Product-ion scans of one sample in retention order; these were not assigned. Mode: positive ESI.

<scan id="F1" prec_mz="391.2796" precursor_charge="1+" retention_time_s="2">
<mz_values>71.0522 113.0218 148.9467 166.9246 260.9411 279.0749 373.0652</mz_values>
<intensity_values>7 27 82 16 23 100 4</intensity_values>
</scan>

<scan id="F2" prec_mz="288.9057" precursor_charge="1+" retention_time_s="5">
<mz_values>97.0635 106.0851 177.0647 178.0681 179.0412 179.0699 191.0216 201.0160 227.1973 261.9463 265.9376 275.9337 279.9529 280.8087</mz_values>
<intensity_values>3 14 3 2 4 3 9 3 8 4 11 3 100 12</intensity_values>
</scan>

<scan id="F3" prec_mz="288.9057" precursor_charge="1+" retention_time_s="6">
<mz_values>97.1312 106.0981 107.0646 134.9836 144.1581 161.0347 173.9705 177.0464 178.1209 179.2257 189.1193 205.0722 224.8474 229.2119 230.2109 231.2292 242.9788 244.1961 244.9091 247.1788 247.9906 253.0316 258.7343 261.9414 270.2032 271.0845 272.2591 280.0331</mz_values>
<intensity_values>8 57 3 7 3 6 4 6 3 3 4 3 5 8 3 9 12 23 9 8 8 8 3 100 5 45 14 12</intensity_values>
</scan>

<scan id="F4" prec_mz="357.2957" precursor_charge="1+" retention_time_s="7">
<mz_values>115.0375 128.9515 177.0423 179.0408 227.9220 237.9180 258.7993 260.7985 265.9372 267.9641 276.8116 278.8098 279.9532 283.9491 286.8073 287.0032 288.8054 298.8424 301.8265 302.7756 316.8539 317.8573 326.8492 330.9160 331.8719 333.8882 343.8835</mz_values>
<intensity_values>25 3 3 2 19 5 2 3 7 34 6 33 12 2 4 13 20 3 3 2 100 4 28 6 7 32 7</intensity_values>
</scan>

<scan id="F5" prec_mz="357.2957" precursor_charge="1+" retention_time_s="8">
<mz_values>113.0800 114.9698 133.0453 227.0285 245.0675 283.3043 311.1824 312.0770 312.9736 313.9326 315.8537 331.0452 339.1235 340.1418</mz_values>
<intensity_values>12 34 25 27 100 2 2 5 2 2 4 2 6 4</intensity_values>
</scan>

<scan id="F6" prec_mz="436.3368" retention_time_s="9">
<mz_values>98.9831 100.9871 105.0681 140.9904 149.0208 208.9501 210.9473 211.9492 212.9442 318.8528 320.8497 322.9115 324.9111 330.8414 368.8843 369.7319 371.7385 391.7662 407.7916 408.1091 408.7859 409.7817 419.7762</mz_values>
<intensity_values>100 2 3 3 5 6 33 5 22 7 4 5 5 3 2 2 4 3 2 2 4 48 14</intensity_values>
</scan>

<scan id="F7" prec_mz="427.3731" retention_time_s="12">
<mz_values>101.0585 102.0902 111.0427 126.8634 129.0530 136.0597 147.0629 164.9178 240.7316 269.2072 286.8318 292.3084 372.8823 372.9159</mz_values>
<intensity_values>37 3 100 2 76 10 6 6 2 15 6 2 7 9</intensity_values>
</scan>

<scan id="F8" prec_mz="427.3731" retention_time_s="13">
<mz_values>111.0472 128.9888 141.1366 251.1328 269.1104 287.1638 382.4609 409.1854 410.3419</mz_values>
<intensity_values>4 17 2 2 100 26 3 3 3</intensity_values>
</scan>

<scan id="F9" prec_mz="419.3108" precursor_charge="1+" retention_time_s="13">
<mz_values>120.9813 128.9516 138.9909 149.0215 156.9462 197.9530 274.9630 275.9201 276.8124 280.8118 318.8524 320.8504 328.8481 330.8431 351.7256 363.8973 365.7434 367.7394 369.7397 375.7381 379.7357 392.7894 396.7862 402.7745 409.7815</mz_values>
<intensity_values>4 7 11 47 17 3 5 3 5 4 28 29 7 5 6 32 47 7 100 23 56 19 18 4 45</intensity_values>
</scan>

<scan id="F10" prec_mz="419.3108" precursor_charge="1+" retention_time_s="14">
<mz_values>127.0055 141.0692 148.9613 274.1216 275.0546 293.0959 297.1727 306.9426 317.1533 333.9084 346.6660 356.2363 358.7811 360.9577 362.2665 373.9090 374.8178 376.0783 378.8465 383.3857 391.9527 392.8746 396.9187 401.1304 401.9785 402.6914</mz_values>
<intensity_values>46 3 16 6 100 46 4 2 2 2 5 4 6 2 3 6 10 3 5 3 5 2 3 14 11 2</intensity_values>
</scan>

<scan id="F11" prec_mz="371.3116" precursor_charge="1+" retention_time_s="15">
<mz_values>90.0220 101.0586 111.0427 116.9668 120.9803 128.9519 129.0531 138.9910 147.0635 158.9893 195.0336 227.0532 227.9223 237.9170 255.9513 259.9716 276.8120 277.0877 278.8100 285.0064 286.8073 288.8053 316.8535 318.8544 344.8838 348.9012 355.0646 361.9601</mz_values>
<intensity_values>3 66 100 15 9 11 74 17 13 3 55 4 12 5 5 4 21 4 17 35 13 11 33 5 10 13 5 5</intensity_values>
</scan>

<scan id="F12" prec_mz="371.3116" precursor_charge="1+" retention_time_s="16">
<mz_values>111.0122 128.9726 146.9571 241.1568 259.1609 353.1412 354.0374 355.0647</mz_values>
<intensity_values>4 24 24 34 100 9 3 55</intensity_values>
</scan>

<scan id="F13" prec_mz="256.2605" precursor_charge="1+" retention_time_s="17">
<mz_values>110.0554 114.1322 127.1340 129.1463 132.9235 150.0704 163.0305 169.0836 178.0096 193.1613 196.0735 196.9163 199.1367 200.2037 201.0904 210.8824 212.0463 213.0525 214.0477 214.9322 215.8861 220.1887 221.1395 226.1526 228.1395 230.0248 238.1820 239.1092</mz_values>
<intensity_values>2 5 3 3 3 3 5 3 6 7 10 14 12 4 2 8 10 13 7 29 33 15 15 2 3 6 100 56</intensity_values>
</scan>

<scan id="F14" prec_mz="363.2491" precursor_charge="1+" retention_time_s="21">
<mz_values>99.0613 148.9472 247.0597 265.1150 303.0564 321.8864 323.0609 327.3321 345.0966 345.9482</mz_values>
<intensity_values>30 25 100 20 3 5 2 3 15 4</intensity_values>
</scan>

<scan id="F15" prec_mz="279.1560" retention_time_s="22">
<mz_values>95.0846 98.9744 109.0993 109.9172 121.0999 123.1157 133.1003 135.1143 149.0214 172.9600 179.0334 193.8467 207.1950 212.9216 213.1537 224.9721 237.1987 244.1783 251.9165 255.9103 259.8723 261.2168</mz_values>
<intensity_values>19 22 12 9 16 16 13 16 100 10 14 10 10 11 10 11 9 10 13 19 10 18</intensity_values>
</scan>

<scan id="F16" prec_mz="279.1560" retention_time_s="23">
<mz_values>148.9758 163.1410 167.0166 187.2176 201.1449 204.9681 209.1645 221.0799 223.0772 237.0802 237.8948 238.8784 243.1858 251.2132 261.2129 262.1935</mz_values>
<intensity_values>19 4 17 3 3 100 2 2 4 2 5 4 5 7 29 3</intensity_values>
</scan>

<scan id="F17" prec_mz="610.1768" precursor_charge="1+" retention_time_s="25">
<mz_values>149.0428 167.0540 221.0812 227.9222 239.0914 266.9961 281.0473 285.0060 299.0576 344.9711 355.0651 400.9784 415.0310 418.9870 489.0486</mz_values>
<intensity_values>15 2 28 2 11 5 16 21 15 4 100 13 10 4 2</intensity_values>
</scan>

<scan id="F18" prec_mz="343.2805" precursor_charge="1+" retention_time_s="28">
<mz_values>101.0207 106.8936 138.9912 143.0086 196.2505 229.9202 231.9193 239.9160 240.2279 241.9141 271.2315 278.8075 280.8081 290.8017 316.8536 318.8515 319.8544 320.8501 326.8510 329.8497 330.8459 333.1137</mz_values>
<intensity_values>3 3 6 3 3 30 13 8 5 6 3 3 7 5 13 4 13 100 6 3 28 3</intensity_values>
</scan>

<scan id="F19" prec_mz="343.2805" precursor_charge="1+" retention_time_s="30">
<mz_values>100.9255 104.9576 112.9814 118.9363 128.1009 183.0118 225.0486 231.1059 240.2637 243.0924 255.1646 279.9045 280.9074 283.2464 286.1578 301.0625 301.9416 302.8177 304.9583 307.2558 307.9429 312.9451 325.0434</mz_values>
<intensity_values>11 4 3 41 4 2 5 100 12 20 3 7 4 4 2 5 12 7 2 3 7 3 25</intensity_values>
</scan>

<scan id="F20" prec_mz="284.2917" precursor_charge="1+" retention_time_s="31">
<mz_values>95.0848 109.0467 125.0938 140.1187 152.1233 154.0486 156.9883 180.2099 195.9370 199.0982 200.1790 220.1326 221.0962 225.0139 227.2857 228.9718 238.0908 239.0384 240.0464 241.7695 242.9297 248.2239 248.8240 253.9219 257.2648 266.2388 267.1484 267.7677</mz_values>
<intensity_values>8 4 4 4 7 8 4 8 4 8 5 4 8 4 5 10 4 38 9 5 37 4 7 4 9 100 40 17</intensity_values>
</scan>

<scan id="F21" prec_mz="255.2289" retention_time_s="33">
<mz_values>135.1528 136.9753 163.1100 171.1452 177.1529 186.1852 195.1081 199.1350 211.2411 213.1910 213.8595 219.2111 226.9932 237.1339 238.0669</mz_values>
<intensity_values>2 7 3 3 5 3 13 4 3 3 4 22 3 100 3</intensity_values>
</scan>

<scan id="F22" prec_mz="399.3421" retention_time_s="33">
<mz_values>98.9828 101.0584 101.0946 111.0426 129.0529 132.0530 143.0086 147.0649 199.0700 243.0982 251.8423 255.1923 269.9544 297.1114 299.1577 320.8505 367.7417 373.3258 376.7448 377.7372 381.3120</mz_values>
<intensity_values>8 33 8 73 50 3 12 4 100 5 3 9 3 3 30 4 23 4 6 6 5</intensity_values>
</scan>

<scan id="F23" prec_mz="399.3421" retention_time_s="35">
<mz_values>128.9568 199.0918 255.1376 273.1141 287.1804 299.1953 335.8064 338.8417 341.0521 356.1695 357.7569 358.8395 381.1950 381.8033 382.4033</mz_values>
<intensity_values>14 12 100 20 2 87 4 5 3 2 8 6 11 8 3</intensity_values>
</scan>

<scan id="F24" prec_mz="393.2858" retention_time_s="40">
<mz_values>113.0322 114.1353 148.9953 149.9947 150.9545 155.0363 167.0045 167.9592 169.0643 217.1523 223.1142 263.1361 279.2443 280.1610 281.0816 295.1798 307.9178 330.9976 334.9785 349.0020 350.9623 351.8230 352.7980 357.3046 365.9491 375.1229 376.2329 384.7684</mz_values>
<intensity_values>35 11 35 35 34 8 7 18 7 7 5 30 8 29 80 6 9 10 17 8 8 12 21 16 27 100 28 23</intensity_values>
</scan>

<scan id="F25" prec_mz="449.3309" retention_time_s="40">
<mz_values>109.0750 141.9197 141.9264 169.9925 179.0327 181.0308 196.8379 242.8954 245.7374 318.8520 341.0480 358.8937 359.8933 360.8916 408.7903 409.7816 419.7761</mz_values>
<intensity_values>8 4 4 4 10 8 4 4 6 9 4 27 7 36 10 100 19</intensity_values>
</scan>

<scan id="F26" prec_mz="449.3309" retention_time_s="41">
<mz_values>93.1076 109.0369 143.1142 224.2018 267.1328 269.7326 284.8134 290.1668 309.0402 319.1942 320.0125 337.2843 344.0705 352.1160 363.9815 365.2780 382.7600 385.9530 405.0324 405.9512 408.6952 415.2466 425.8419 426.8042 427.9983 430.9930 432.0369 433.0712</mz_values>
<intensity_values>16 41 8 19 11 11 15 19 12 10 10 16 10 17 9 12 9 25 60 14 29 11 9 9 18 100 100 35</intensity_values>
</scan>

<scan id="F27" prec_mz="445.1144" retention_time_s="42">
<mz_values>307.3117 341.1031 362.8683 364.8106 382.0884 382.8954 385.0290 387.0210 400.7053 403.8844 427.1645 428.1455 429.1748 430.0115 436.8629</mz_values>
<intensity_values>3 11 2 4 2 5 4 3 2 3 15 13 100 3 6</intensity_values>
</scan>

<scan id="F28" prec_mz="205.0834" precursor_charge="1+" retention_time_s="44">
<mz_values>109.1501 147.1942 148.9874 161.1848 162.9076 163.9027 165.0671 177.1206 187.1676</mz_values>
<intensity_values>16 16 80 17 21 100 5 37 77</intensity_values>
</scan>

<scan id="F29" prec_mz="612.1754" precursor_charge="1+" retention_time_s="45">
<mz_values>114.8658 149.0427 221.0812 222.0829 223.0765 229.9204 239.0936 239.9159 243.1496 281.0447 283.0483 285.0068 286.0045 287.0038 299.0555 301.0551 307.7654 346.9685 354.6626 355.0648 356.0656 356.9485 357.0629 361.0224 402.9763 417.0277 593.0660</mz_values>
<intensity_values>5 20 33 8 10 9 9 6 5 10 7 20 8 20 11 10 5 6 6 54 37 5 100 5 13 10 5</intensity_values>
</scan>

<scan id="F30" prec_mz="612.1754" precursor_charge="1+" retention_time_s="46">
<mz_values>221.0467 223.1355 252.9650 254.9730 268.9999 282.0833 283.1459 297.1369 355.0735 356.1274 357.0287 371.2048 490.1733 491.1144 493.3935 505.1588 549.6480 551.3051 551.9879 556.3317 567.9943 579.0632 593.8385 595.0627</mz_values>
<intensity_values>6 8 3 2 2 4 2 2 64 29 100 2 4 9 3 2 2 3 3 2 3 6 5 7</intensity_values>
</scan>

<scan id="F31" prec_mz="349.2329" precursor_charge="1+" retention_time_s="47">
<mz_values>85.1220 99.1188 148.9656 170.9166 175.0176 195.0582 203.0598 225.0512 231.1498 233.1132 237.7801 239.8915 245.0957 247.0287 251.1609 265.1590 278.1639 285.2498 285.9645 289.2495 303.1509 306.8962 307.9466 308.8636 321.0998 331.2327 332.0085 340.8219</mz_values>
<intensity_values>21 8 31 7 4 7 3 3 5 100 6 3 5 63 13 15 6 4 12 4 7 4 11 10 6 54 20 10</intensity_values>
</scan>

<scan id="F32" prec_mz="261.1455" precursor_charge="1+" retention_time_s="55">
<mz_values>107.0664 139.9166 159.0443 163.0502 167.2048 181.0576 197.0944 201.2107 214.9644 216.9736 217.9088 219.1805 219.8763 224.2609 225.1623 229.0430 230.8289 243.2187 244.1578</mz_values>
<intensity_values>8 9 5 15 5 8 5 23 8 25 16 28 37 4 18 4 7 100 42</intensity_values>
</scan>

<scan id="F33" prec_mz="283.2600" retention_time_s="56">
<mz_values>71.1040 95.0740 97.0408 109.0277 123.0952 127.1342 132.9918 149.0426 151.1096 163.0287 171.0920 177.1283 191.1821 199.1118 209.2600 211.1731 213.0880 218.9142 223.1229 227.0267 237.1945 241.2027 241.8593 247.2734 248.2217 265.1676 266.1437</mz_values>
<intensity_values>4 5 4 3 4 4 2 4 8 5 3 8 4 4 3 3 5 3 4 3 5 6 13 18 16 100 15</intensity_values>
</scan>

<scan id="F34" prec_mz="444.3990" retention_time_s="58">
<mz_values>113.0856 195.1338 265.8903 285.2880 323.8875 329.7805 345.2219 355.2211 362.2238 364.0099 368.9300 370.8734 380.9172 382.1416 385.1241 385.7329 386.7537 399.6902 402.8734 403.8564 404.4593 407.9615 409.2322 414.8200 426.0635 427.0093 427.9707 429.2457</mz_values>
<intensity_values>9 13 10 19 13 11 14 12 19 15 13 26 20 13 34 23 37 70 34 26 14 13 32 11 100 72 37 10</intensity_values>
</scan>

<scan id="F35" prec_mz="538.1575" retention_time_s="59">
<mz_values>281.1912 282.1347 283.0957 299.1405 357.1518 474.9434 478.8100 493.9267 502.0254 505.1168 510.9316 519.8820 521.1052 521.9398</mz_values>
<intensity_values>6 6 13 3 2 2 4 2 3 34 2 9 100 4</intensity_values>
</scan>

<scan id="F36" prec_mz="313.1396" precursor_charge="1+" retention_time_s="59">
<mz_values>91.0527 95.0846 101.0592 101.8977 109.0998 111.0428 115.9623 129.0527 155.0132 164.1556 183.0992 201.8688 230.1372 255.8848 261.9828 262.8004 271.1643 280.8078 286.8060 290.8045</mz_values>
<intensity_values>11 25 21 12 21 100 15 28 11 10 32 14 14 28 12 14 23 79 17 54</intensity_values>
</scan>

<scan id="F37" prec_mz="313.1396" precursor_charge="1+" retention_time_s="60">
<mz_values>81.0819 83.0705 129.0576 137.1030 148.9223 169.1981 183.0930 185.1252 201.1022 205.0363 213.1375 236.2862 239.1636 241.0937 253.2276 253.9496 255.2967 257.1128 263.1567 267.2094 268.1426 271.2169 272.0149 272.8715 281.2122 295.1655 304.1102</mz_values>
<intensity_values>4 5 4 14 8 5 37 3 22 100 13 9 16 11 8 6 6 9 15 21 3 29 25 3 41 60 9</intensity_values>
</scan>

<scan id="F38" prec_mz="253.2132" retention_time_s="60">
<mz_values>123.1153 211.9099 229.9207 230.9240 235.2006 239.9159 253.2128</mz_values>
<intensity_values>2 10 100 3 3 31 18</intensity_values>
</scan>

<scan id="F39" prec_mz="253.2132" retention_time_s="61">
<mz_values>95.1055 111.1098 123.0928 133.0354 137.1674 151.1216 155.1216 161.0856 165.1582 175.1282 177.1844 179.0725 189.1472 193.0634 195.0987 207.0982 209.1303 211.1754 211.9135 225.1545 235.1375</mz_values>
<intensity_values>4 4 5 2 3 4 4 3 9 5 4 5 5 8 5 12 2 5 5 4 100</intensity_values>
</scan>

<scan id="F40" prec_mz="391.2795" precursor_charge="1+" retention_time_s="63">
<mz_values>71.0946 113.0798 148.9470 166.9313 260.9936 279.0839</mz_values>
<intensity_values>7 24 84 18 24 100</intensity_values>
</scan>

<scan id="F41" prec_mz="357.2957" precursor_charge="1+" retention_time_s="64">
<mz_values>115.0375 115.9620 209.9115 227.9221 237.9186 267.9643 268.9691 276.8127 287.0022 298.8429 316.8539 317.8578 323.0120 326.8490</mz_values>
<intensity_values>29 4 3 18 3 35 3 3 4 3 100 5 2 27</intensity_values>
</scan>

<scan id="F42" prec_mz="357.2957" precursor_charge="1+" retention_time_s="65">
<mz_values>113.0746 114.9500 132.9653 227.0807 245.0927 315.7399 316.8896 338.9270 340.0680 341.0166</mz_values>
<intensity_values>12 49 15 20 100 13 5 13 7 4</intensity_values>
</scan>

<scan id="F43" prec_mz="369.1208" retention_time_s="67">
<mz_values>166.0740 261.0642 327.0735 369.1200</mz_values>
<intensity_values>2 3 100 79</intensity_values>
</scan>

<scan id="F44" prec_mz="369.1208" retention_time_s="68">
<mz_values>113.1181 136.9696 155.1136 193.0724 197.1914 208.0526 212.0097 239.0825 257.0794 259.1077 264.7962 266.8889 280.9472 305.9538 308.9845 312.8755 324.9038 327.0712 327.9150 328.9571 330.9262 338.8542 350.8507 351.9876 352.8655</mz_values>
<intensity_values>2 2 2 3 3 2 3 4 4 3 2 3 10 7 16 6 2 100 11 6 3 2 31 12 2</intensity_values>
</scan>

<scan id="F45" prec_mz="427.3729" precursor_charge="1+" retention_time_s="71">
<mz_values>101.0585 111.0427 129.0529 136.0605 147.0634 269.2067</mz_values>
<intensity_values>46 100 68 5 5 8</intensity_values>
</scan>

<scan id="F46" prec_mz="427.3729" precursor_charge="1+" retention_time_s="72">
<mz_values>111.0294 128.9578 269.1416 287.1765 409.1265 410.1126</mz_values>
<intensity_values>4 13 100 25 2 2</intensity_values>
</scan>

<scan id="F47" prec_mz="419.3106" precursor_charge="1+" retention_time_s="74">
<mz_values>85.0851 127.0369 149.0195 167.0536 273.9113 275.0730 293.1789 355.9785 358.9251 359.8007 373.3589 377.8081 378.8448 391.8977 400.9109 402.0324</mz_values>
<intensity_values>8 43 9 3 6 100 30 3 4 3 3 5 6 3 12 10</intensity_values>
</scan>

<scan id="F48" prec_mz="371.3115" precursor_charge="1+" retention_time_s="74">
<mz_values>101.0585 103.0378 104.8843 111.0427 118.9837 129.0529 133.0818 134.0653 138.9907 147.0634 148.0406 193.8507 195.0330 213.1074 217.2656 217.8086 243.7405 285.0064 316.8505 329.0815 348.8985 355.0672 361.9589</mz_values>
<intensity_values>46 3 3 98 4 100 4 4 8 16 3 3 13 4 3 3 4 15 6 6 7 10 7</intensity_values>
</scan>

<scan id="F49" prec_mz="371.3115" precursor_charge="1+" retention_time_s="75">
<mz_values>111.0914 129.0245 147.0018 241.0877 259.1602 353.1126 354.1906 355.1469</mz_values>
<intensity_values>3 24 23 34 100 4 3 22</intensity_values>
</scan>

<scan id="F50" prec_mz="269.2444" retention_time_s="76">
<mz_values>95.0844 109.0997 121.0994 123.1151 135.1152 138.9912 140.9892 179.0330 181.0312 211.9097 227.9222 228.9253 229.9205 239.9158 251.1970 269.2440</mz_values>
<intensity_values>4 5 3 2 3 3 2 7 6 9 5 3 100 33 6 11</intensity_values>
</scan>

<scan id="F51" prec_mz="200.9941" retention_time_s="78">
<mz_values>100.9554 108.0429 114.0536 115.9789 118.9659 133.9891 136.9512 142.0009 142.0333 155.8797 157.0249 159.0041 159.9679 173.8906 177.9781</mz_values>
<intensity_values>5 3 5 6 7 4 3 4 4 6 12 2 100 3 23</intensity_values>
</scan>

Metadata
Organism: Homo sapiens
Instrument: LTQ Orbitrap Velos
Material: cultured lung cells, lipid extract
Method: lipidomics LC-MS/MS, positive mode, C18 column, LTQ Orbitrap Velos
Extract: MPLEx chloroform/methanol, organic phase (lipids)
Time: 7 h
Treatment: pandemic H1N1 influenza virus (Cal04)
Strain: Calu-3
Dataset: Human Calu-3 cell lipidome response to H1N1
